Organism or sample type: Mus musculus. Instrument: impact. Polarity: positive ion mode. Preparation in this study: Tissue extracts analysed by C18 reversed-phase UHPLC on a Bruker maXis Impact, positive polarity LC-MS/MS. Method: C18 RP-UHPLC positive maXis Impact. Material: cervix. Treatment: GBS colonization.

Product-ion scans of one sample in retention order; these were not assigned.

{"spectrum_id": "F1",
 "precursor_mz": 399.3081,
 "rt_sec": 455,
 "mass_to_charge": [86.0971,124.9993,163.0154,184.0737,297.2771,313.2055,321.2100,331.2169,337.2026,339.2211,340.2260,357.2310,358.2325,399.3080],
 "relInt": [4.3,4.4,5.4,4.8,2.9,4.0,3.4,9.8,3.1,25.5,4.3,12.9,3.1,100.0]}

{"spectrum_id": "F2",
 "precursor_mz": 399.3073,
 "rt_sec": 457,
 "mass_to_charge": [86.0967,124.9985,163.0152,184.0738,311.2948,313.2069,321.2080,331.2151,337.2059,339.2207,340.2245,349.2309,357.2311,399.3082],
 "relInt": [5.3,3.8,6.1,4.4,7.2,4.5,4.7,14.3,5.7,33.4,4.3,3.0,15.8,100.0]}

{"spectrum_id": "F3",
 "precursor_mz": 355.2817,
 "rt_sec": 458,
 "mass_to_charge": [95.0883,163.0190,190.9598,247.0823,282.3145,285.1732,303.1858,304.1852,317.1745,321.1950,335.1892,355.2818],
 "relInt": [3.3,2.8,3.3,2.4,2.6,10.3,20.6,4.6,2.7,2.4,2.8,100.0]}

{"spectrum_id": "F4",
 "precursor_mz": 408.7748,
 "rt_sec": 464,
 "mass_to_charge": [86.0964,124.9992,163.0151,181.0263,184.0732,295.1898,311.2907,313.2069,314.2054,331.2151,332.2204,337.2041,339.2188,349.2259],
 "relInt": [17.0,18.1,21.4,8.9,13.6,8.7,12.8,40.2,7.1,100.0,14.0,18.9,5.9,12.6]}

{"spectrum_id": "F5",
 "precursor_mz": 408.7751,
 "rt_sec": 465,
 "mass_to_charge": [86.0971,124.9988,163.0148,181.0261,184.0725,216.9764,295.1932,311.2917,313.2040,314.2066,331.2162,332.2203,337.2019,339.2189],
 "relInt": [12.5,10.0,18.7,7.1,12.9,6.3,9.2,14.9,33.7,8.7,100.0,13.0,17.1,8.0]}

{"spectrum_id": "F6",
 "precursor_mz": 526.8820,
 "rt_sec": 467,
 "mass_to_charge": [86.0963,163.0153,184.0728,321.2091,331.2146,337.2043,339.2206,340.2232,357.2307,358.2350,419.2574,478.3302,479.3320,504.3437],
 "relInt": [7.9,8.2,11.5,12.2,31.4,8.2,92.6,17.1,50.6,9.7,7.8,100.0,28.9,19.3]}

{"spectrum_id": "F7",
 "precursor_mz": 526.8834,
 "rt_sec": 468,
 "mass_to_charge": [86.0959,163.0134,184.0728,313.2036,321.2089,331.2169,339.2205,340.2218,357.2306,358.2323,419.2547,478.3289,479.3331,504.3453],
 "relInt": [12.5,12.9,10.2,10.9,13.2,29.2,90.2,16.2,40.7,10.0,13.4,100.0,22.3,23.4]}

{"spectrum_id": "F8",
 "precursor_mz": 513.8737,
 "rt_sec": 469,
 "mass_to_charge": [86.0960,163.0154,184.0733,313.2043,314.2098,331.2162,332.2175,343.1910,349.2253,363.1711,385.2808,419.2550,478.3299,479.3330],
 "relInt": [10.3,7.4,19.3,34.6,15.2,100.0,28.2,7.8,8.6,8.5,13.0,10.2,89.6,34.6]}

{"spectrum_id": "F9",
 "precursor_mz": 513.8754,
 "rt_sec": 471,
 "mass_to_charge": [86.0951,124.9989,163.0144,184.0726,313.2053,314.2078,331.2155,332.2181,349.2260,376.2846,385.2785,419.2589,478.3312,479.3310],
 "relInt": [6.5,7.7,9.6,15.4,40.6,10.4,100.0,21.5,11.5,8.1,12.3,12.3,98.2,27.8]}

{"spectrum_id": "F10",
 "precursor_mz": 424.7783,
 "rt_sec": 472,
 "mass_to_charge": [86.0965,124.9993,163.0149,181.0252,184.0732,216.9777,331.2155,343.1948,344.1970,359.2463,361.2054,362.2095,371.2255,389.2336],
 "relInt": [9.8,12.7,28.7,9.8,13.5,7.4,10.7,100.0,17.3,9.1,50.4,12.2,17.7,5.7]}

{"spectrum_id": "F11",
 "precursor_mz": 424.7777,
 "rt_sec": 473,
 "mass_to_charge": [86.0975,125.0000,163.0152,181.0244,184.0737,331.2153,343.1939,344.1981,359.2479,361.2052,362.2095,363.2136,371.2253,389.2336],
 "relInt": [20.8,14.5,27.6,7.1,14.4,11.2,100.0,26.6,7.5,52.8,13.7,6.5,20.4,9.2]}

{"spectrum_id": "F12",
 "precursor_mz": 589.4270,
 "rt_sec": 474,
 "mass_to_charge": [184.0722,331.2135,343.1926,344.1909,359.2429,361.2026,362.2079,371.2256,447.2921,478.3289,479.3296,506.3620,507.3605,589.4304],
 "relInt": [4.7,2.5,11.3,2.8,2.0,7.6,2.9,1.8,2.0,6.5,2.4,15.8,4.5,100.0]}

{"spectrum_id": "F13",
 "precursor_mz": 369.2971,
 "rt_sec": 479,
 "mass_to_charge": [193.9412,311.2941,312.2965,339.2112,355.2261,369.2972],
 "relInt": [2.1,26.1,6.1,3.4,1.7,100.0]}

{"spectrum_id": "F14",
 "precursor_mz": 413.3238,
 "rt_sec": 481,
 "mass_to_charge": [86.0968,95.0878,124.9990,163.0155,184.0721,311.2943,312.2964,313.2998,331.2086,337.2036,338.2067,339.2233,357.2259,413.3237],
 "relInt": [1.4,1.1,1.1,1.5,2.5,53.4,13.9,2.2,1.2,6.8,1.3,1.2,1.3,100.0]}

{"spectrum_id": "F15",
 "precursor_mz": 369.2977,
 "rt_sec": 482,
 "mass_to_charge": [124.9986,184.0736,264.2657,311.2452,311.2943,312.2969,337.2017,338.2062,339.2152,369.2984],
 "relInt": [1.7,1.9,2.1,2.7,36.3,10.3,2.4,1.6,2.5,100.0]}

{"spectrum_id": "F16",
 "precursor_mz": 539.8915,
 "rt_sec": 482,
 "mass_to_charge": [86.0973,313.2049,321.2090,331.2156,339.2204,340.2230,357.2306,358.2319,419.2531,478.3297,479.3333,497.2780,504.3433,505.3465],
 "relInt": [13.3,9.2,10.5,28.1,90.5,21.7,44.4,7.6,8.7,100.0,25.4,13.0,20.7,6.8]}

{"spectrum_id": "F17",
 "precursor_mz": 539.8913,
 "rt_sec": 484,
 "mass_to_charge": [86.0972,313.2034,321.2105,331.2137,339.2203,340.2236,357.2310,358.2328,419.2561,478.3297,479.3318,497.2789,504.3435,505.3490],
 "relInt": [7.2,7.8,10.8,23.2,90.4,19.5,43.4,10.2,6.9,100.0,26.8,16.4,22.9,8.3]}

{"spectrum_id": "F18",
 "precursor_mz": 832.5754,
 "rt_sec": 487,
 "mass_to_charge": [86.0966,146.9809,184.0728,185.0764,341.3035,627.5342,649.5165,650.5225,651.5258,773.5098,774.5132,775.5197,830.5576,832.5832],
 "relInt": [3.0,10.3,100.0,5.2,3.2,4.2,13.3,6.8,3.0,12.6,6.6,1.9,3.3,21.9]}

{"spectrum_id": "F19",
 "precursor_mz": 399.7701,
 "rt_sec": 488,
 "mass_to_charge": [86.0974,124.9992,163.0151,184.0737,313.2038,321.2102,331.2151,332.2201,337.2048,339.2205,340.2234,349.2229,357.2304,358.2375],
 "relInt": [17.7,9.9,24.0,10.1,16.8,10.5,42.7,8.1,6.5,100.0,19.2,4.9,44.7,7.5]}

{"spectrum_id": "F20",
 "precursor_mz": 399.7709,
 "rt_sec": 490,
 "mass_to_charge": [86.0968,124.9996,163.0152,181.0257,184.0721,313.2042,321.2110,331.2154,332.2179,337.2052,339.2211,340.2230,357.2318,358.2352],
 "relInt": [19.4,18.5,26.3,8.3,20.4,10.2,13.9,47.6,7.8,6.0,100.0,22.0,55.7,9.8]}

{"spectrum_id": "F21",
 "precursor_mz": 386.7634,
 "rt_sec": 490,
 "mass_to_charge": [86.0979,124.9977,163.0124,181.0266,184.0752,258.0459,264.2667,295.1896,296.1915,311.2947,313.2038,331.2166,332.2194,349.2284],
 "relInt": [10.8,10.8,15.1,5.1,12.6,5.6,5.7,7.7,5.6,7.4,35.6,100.0,11.3,17.2]}

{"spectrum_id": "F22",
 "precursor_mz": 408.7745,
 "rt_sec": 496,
 "mass_to_charge": [86.0967,125.0001,163.0147,181.0267,184.0730,198.9671,295.1953,311.2933,313.2037,314.2092,331.2144,332.2195,337.2065,349.2278],
 "relInt": [16.8,12.9,19.1,7.9,13.9,8.0,7.1,11.1,42.5,5.6,100.0,19.1,10.9,8.8]}

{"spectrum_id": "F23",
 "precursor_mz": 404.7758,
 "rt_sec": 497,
 "mass_to_charge": [86.0972,104.1085,124.9996,163.0157,184.0737,283.2629,295.1951,313.2037,331.2150,332.2156,335.1569,338.2086,343.1965,349.2263],
 "relInt": [15.5,10.8,17.6,11.7,17.9,10.6,10.0,47.6,100.0,15.3,8.3,7.8,9.1,11.4]}

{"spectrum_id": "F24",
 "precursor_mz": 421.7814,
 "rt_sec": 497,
 "mass_to_charge": [86.0971,124.9997,163.0142,184.0729,313.2054,331.2140,339.2219,340.2225,343.1945,357.2293,358.2361,361.2043,371.2249,419.2579],
 "relInt": [16.4,19.3,25.2,22.4,14.0,50.2,100.0,14.6,62.0,41.6,11.5,31.8,16.8,13.4]}

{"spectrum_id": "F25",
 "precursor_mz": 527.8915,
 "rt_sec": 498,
 "mass_to_charge": [86.0972,163.0145,184.0734,313.2058,321.2098,331.2150,339.2196,340.2233,357.2306,419.2550,478.3290,479.3328,504.3451,505.3469],
 "relInt": [12.2,7.3,8.7,8.2,13.2,32.6,94.7,21.2,43.8,8.0,100.0,29.4,26.3,7.9]}

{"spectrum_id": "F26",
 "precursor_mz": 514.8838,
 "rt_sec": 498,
 "mass_to_charge": [86.0967,184.0741,198.9681,239.2378,257.2479,275.2559,295.1961,313.2038,331.2147,332.2206,478.3288,479.3252,512.2922,513.3129],
 "relInt": [9.1,12.1,7.6,8.5,19.0,15.9,9.3,31.2,83.9,12.4,100.0,14.9,10.7,10.2]}

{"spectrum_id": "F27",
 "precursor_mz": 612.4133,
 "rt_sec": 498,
 "mass_to_charge": [184.0754,373.2578,591.4219,610.3198,610.4153,612.4139],
 "relInt": [2.4,2.3,2.9,3.0,2.2,100.0]}

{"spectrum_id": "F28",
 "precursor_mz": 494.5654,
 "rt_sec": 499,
 "mass_to_charge": [184.0708,285.1006,363.1733,402.8506,441.2245,491.2734,492.2848,492.5473,494.5671],
 "relInt": [4.5,3.1,4.7,3.6,3.3,3.1,3.6,5.5,100.0]}

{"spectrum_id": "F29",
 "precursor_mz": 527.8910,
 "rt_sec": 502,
 "mass_to_charge": [125.0008,313.2080,321.2103,331.2165,332.2152,339.2201,340.2246,357.2327,358.2342,419.2556,478.3289,479.3343,504.3481,505.3477],
 "relInt": [5.3,9.1,11.3,24.9,6.5,81.7,21.1,42.3,10.0,9.9,100.0,18.9,17.8,5.3]}

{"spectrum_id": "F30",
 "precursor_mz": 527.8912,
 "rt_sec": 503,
 "mass_to_charge": [86.0992,184.0729,313.2054,321.2051,331.2143,332.2169,339.2196,340.2218,357.2302,419.2589,478.3290,479.3330,504.3444,505.3481],
 "relInt": [8.0,8.2,12.9,8.5,35.7,10.4,97.1,21.6,46.2,8.1,100.0,28.3,31.0,10.3]}

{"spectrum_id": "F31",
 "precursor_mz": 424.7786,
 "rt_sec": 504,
 "mass_to_charge": [86.1001,184.0721,240.9204,313.2056,314.2082,331.2157,332.2167,333.2180,343.1913,344.1962,349.2240,361.2025,362.2048,371.2246],
 "relInt": [7.0,10.1,5.4,34.1,5.6,100.0,17.7,8.1,17.0,5.2,14.4,11.0,5.4,6.5]}

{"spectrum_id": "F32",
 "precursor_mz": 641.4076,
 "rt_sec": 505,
 "mass_to_charge": [146.9832,184.0737,283.2634,311.2980,339.2141,638.3824,639.3926,641.4080],
 "relInt": [1.9,2.4,2.4,2.0,1.0,1.2,21.8,100.0]}

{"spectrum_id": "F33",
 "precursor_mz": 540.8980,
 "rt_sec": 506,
 "mass_to_charge": [86.0981,313.2055,321.2087,331.2149,339.2194,340.2260,357.2310,358.2344,419.2502,478.3286,479.3341,497.2769,504.3463,505.3454],
 "relInt": [9.3,13.0,10.5,30.7,100.0,15.0,36.4,6.6,10.4,90.8,34.8,9.3,29.2,9.0]}

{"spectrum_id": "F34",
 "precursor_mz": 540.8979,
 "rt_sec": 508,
 "mass_to_charge": [86.0975,163.0162,184.0744,313.2057,321.2103,331.2133,339.2218,340.2251,357.2295,358.2364,419.2556,478.3288,479.3317,504.3454],
 "relInt": [7.7,9.2,7.3,10.5,14.2,27.5,92.6,19.6,55.8,10.8,8.0,100.0,26.2,26.7]}

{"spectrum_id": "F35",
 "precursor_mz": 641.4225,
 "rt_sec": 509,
 "mass_to_charge": [184.0722,283.2645,311.2947,339.2206,639.2921,639.3922,641.4150],
 "relInt": [3.9,2.5,1.8,2.5,1.6,21.0,100.0]}

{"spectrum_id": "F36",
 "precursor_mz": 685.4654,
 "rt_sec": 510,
 "mass_to_charge": [184.0722,311.2941,312.2972,317.2093,339.2203,357.2309,398.3633,478.3304,479.3316,504.3460,682.6332,683.4400,683.6353,685.4653],
 "relInt": [6.4,30.2,7.9,5.3,31.0,12.0,10.9,32.2,14.9,9.2,20.3,5.3,8.1,100.0]}

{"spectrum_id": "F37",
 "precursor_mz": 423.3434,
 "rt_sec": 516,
 "mass_to_charge": [86.0969,124.9995,163.0149,184.0726,240.9194,321.2125,331.2169,339.2195,340.2230,343.1943,344.1989,357.2312,361.2054,423.3431],
 "relInt": [22.8,24.4,32.9,21.9,17.1,11.7,18.5,37.5,17.4,100.0,19.9,16.6,36.5,56.3]}

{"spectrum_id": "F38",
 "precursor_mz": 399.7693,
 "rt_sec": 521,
 "mass_to_charge": [86.0977,124.9985,163.0159,181.0265,184.0713,216.9759,313.2062,321.2080,331.2151,339.2191,340.2218,341.2235,357.2319,358.2331],
 "relInt": [18.7,12.9,16.4,6.2,14.6,7.1,11.4,9.3,30.6,100.0,18.8,6.2,46.5,7.9]}

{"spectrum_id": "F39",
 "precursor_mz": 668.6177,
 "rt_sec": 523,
 "mass_to_charge": [184.0696,283.2612,284.2656,285.2700,311.2932,312.2974,313.2964,665.4241,666.4069,666.6416,668.6185],
 "relInt": [1.9,100.0,18.2,1.5,99.8,24.4,1.9,1.6,1.3,1.5,52.7]}

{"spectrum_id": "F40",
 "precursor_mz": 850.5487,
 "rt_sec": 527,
 "mass_to_charge": [86.0966,146.9815,184.0720,185.0757,577.5180,599.4984,600.5048,723.4946,724.4988,782.4969,782.5652,783.5662,784.5703,848.5496],
 "relInt": [5.8,25.5,75.6,6.7,9.3,16.0,10.7,31.3,13.5,7.6,100.0,45.9,10.1,4.6]}

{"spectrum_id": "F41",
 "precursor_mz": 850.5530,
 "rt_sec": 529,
 "mass_to_charge": [86.0962,146.9814,184.0717,577.5173,599.5008,600.4969,723.4919,724.4927,782.5663,783.5693,784.5740,832.5854,848.5610,850.5591],
 "relInt": [7.3,40.3,52.4,8.9,21.3,9.3,37.6,17.3,100.0,54.1,11.2,4.1,6.8,5.1]}

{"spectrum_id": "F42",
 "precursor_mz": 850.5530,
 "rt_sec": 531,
 "mass_to_charge": [146.9823,184.0721,577.5149,578.5285,599.4965,600.4988,723.4919,724.4919,725.4925,782.5654,783.5695,784.5729,789.4907,847.5594],
 "relInt": [32.3,53.8,7.5,3.8,19.7,5.8,29.4,16.0,3.6,100.0,47.6,10.7,6.0,5.3]}

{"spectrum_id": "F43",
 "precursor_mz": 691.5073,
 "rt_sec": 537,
 "mass_to_charge": [117.0900,175.1330,184.0704,311.2918,331.2066,353.2268,354.2327,377.2027,409.2517,447.2979,688.4813,689.1188,689.4954,691.5092],
 "relInt": [1.9,2.4,7.6,46.4,3.0,8.3,2.6,2.3,4.0,2.6,8.1,2.6,17.3,100.0]}

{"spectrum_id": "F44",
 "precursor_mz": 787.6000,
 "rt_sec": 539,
 "mass_to_charge": [86.0966,146.9807,184.0718,185.0745,578.5197,579.5229,600.5021,601.5034,724.4957,725.4960,783.5672,784.5695,785.5739,787.6024],
 "relInt": [2.1,12.8,100.0,6.1,3.6,3.2,4.1,5.3,4.0,7.0,4.5,12.0,2.9,4.8]}

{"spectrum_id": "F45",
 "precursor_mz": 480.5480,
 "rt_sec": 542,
 "mass_to_charge": [480.5469],
 "relInt": [100.0]}

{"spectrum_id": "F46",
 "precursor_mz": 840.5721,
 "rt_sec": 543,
 "mass_to_charge": [146.9803,184.0715,185.0747,654.4756,657.5020,658.5084,661.4767,779.4736,781.4951,782.5695,785.4697,837.5403,838.5524,840.5713],
 "relInt": [4.6,100.0,8.3,3.0,10.2,4.3,4.9,3.2,7.9,3.3,4.9,3.1,6.6,13.0]}

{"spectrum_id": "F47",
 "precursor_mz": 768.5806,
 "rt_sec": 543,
 "mass_to_charge": [86.0956,146.9807,184.0718,185.0733,599.4972,697.4757,707.4933,708.4998,709.5089,723.4882,756.5505,757.5526,766.5634,768.5778],
 "relInt": [4.8,19.5,100.0,4.3,4.9,5.6,10.8,4.7,4.9,5.6,11.6,5.5,10.2,5.7]}

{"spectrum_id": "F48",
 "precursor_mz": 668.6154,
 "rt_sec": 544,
 "mass_to_charge": [184.0695,283.2606,284.2655,285.2698,311.2924,312.2948,313.2963,665.4402,668.6164],
 "relInt": [1.1,100.0,19.6,1.4,89.5,16.6,1.3,1.5,38.5]}

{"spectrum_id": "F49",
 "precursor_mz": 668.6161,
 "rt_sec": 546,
 "mass_to_charge": [283.1850,283.2610,284.2635,285.2617,311.2921,312.2953,313.2975,317.2115,665.1187,665.4542,666.6356,668.6152],
 "relInt": [1.8,97.9,20.3,1.1,100.0,25.2,2.1,1.1,1.1,1.3,2.2,44.0]}

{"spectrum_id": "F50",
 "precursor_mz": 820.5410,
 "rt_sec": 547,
 "mass_to_charge": [146.9808,184.0712,185.0752,635.4558,637.4755,638.4792,639.4921,759.4523,761.4682,762.4680,763.4807,818.5318,818.5887,820.5413],
 "relInt": [12.2,100.0,5.5,8.9,11.8,6.3,9.1,7.9,14.2,6.1,7.4,6.0,9.1,11.4]}

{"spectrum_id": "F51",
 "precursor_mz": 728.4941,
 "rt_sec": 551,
 "mass_to_charge": [184.0714,337.2729,339.2881,342.3132,389.2584,725.4563,728.4937],
 "relInt": [52.6,3.2,3.6,1.5,1.4,2.1,100.0]}

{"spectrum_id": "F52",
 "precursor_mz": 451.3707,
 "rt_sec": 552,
 "mass_to_charge": [451.2380,451.3738],
 "relInt": [12.2,100.0]}

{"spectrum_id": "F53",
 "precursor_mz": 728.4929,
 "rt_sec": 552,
 "mass_to_charge": [146.9776,184.0713,185.0730,337.2719,339.2871,585.4780,726.5024,728.4919],
 "relInt": [2.2,61.2,2.1,2.4,3.5,1.6,1.7,100.0]}

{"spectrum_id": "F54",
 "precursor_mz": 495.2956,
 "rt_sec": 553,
 "mass_to_charge": [90.9779,492.5450,493.5518,495.2957],
 "relInt": [0.5,1.5,0.8,100.0]}

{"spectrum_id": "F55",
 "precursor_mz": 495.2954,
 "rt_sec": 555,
 "mass_to_charge": [90.9770,158.9622,184.0732,226.9498,492.5494,493.5487,495.2954],
 "relInt": [1.9,0.9,1.1,0.6,2.1,1.1,100.0]}

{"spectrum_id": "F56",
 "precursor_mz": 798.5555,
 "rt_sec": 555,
 "mass_to_charge": [86.0969,146.9798,184.0712,185.0737,599.5003,612.4627,613.4764,723.4865,736.4516,780.5485,782.5611,783.5653,796.5352,798.5479],
 "relInt": [4.5,14.5,100.0,5.7,3.7,5.3,3.6,4.8,3.7,4.1,10.3,4.4,3.9,5.7]}

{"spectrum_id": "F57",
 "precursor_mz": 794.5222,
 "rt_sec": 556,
 "mass_to_charge": [86.0958,146.9795,184.0711,599.4956,611.4598,612.4636,625.5107,723.4855,735.4524,736.4540,749.5048,782.5585,783.5602,794.5233],
 "relInt": [7.2,26.5,100.0,8.0,15.7,6.5,6.4,7.0,17.5,6.2,6.5,17.8,7.0,9.6]}

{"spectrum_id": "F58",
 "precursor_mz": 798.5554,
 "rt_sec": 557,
 "mass_to_charge": [146.9802,184.0708,185.0746,599.4958,612.4613,615.4875,625.5111,723.4864,736.4531,749.5031,780.5499,782.5585,783.5645,798.5515],
 "relInt": [15.1,100.0,6.4,4.6,4.1,4.0,3.4,4.5,3.8,3.8,4.4,10.4,5.3,6.1]}

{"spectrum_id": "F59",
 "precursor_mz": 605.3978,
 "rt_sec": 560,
 "mass_to_charge": [104.1066,184.0711,590.4464,602.4596,603.4194,605.3982],
 "relInt": [17.5,46.2,5.7,16.2,6.8,100.0]}

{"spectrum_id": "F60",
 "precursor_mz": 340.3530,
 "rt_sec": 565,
 "mass_to_charge": [88.0746,270.3112,338.3379,340.3533],
 "relInt": [13.4,3.5,4.2,100.0]}
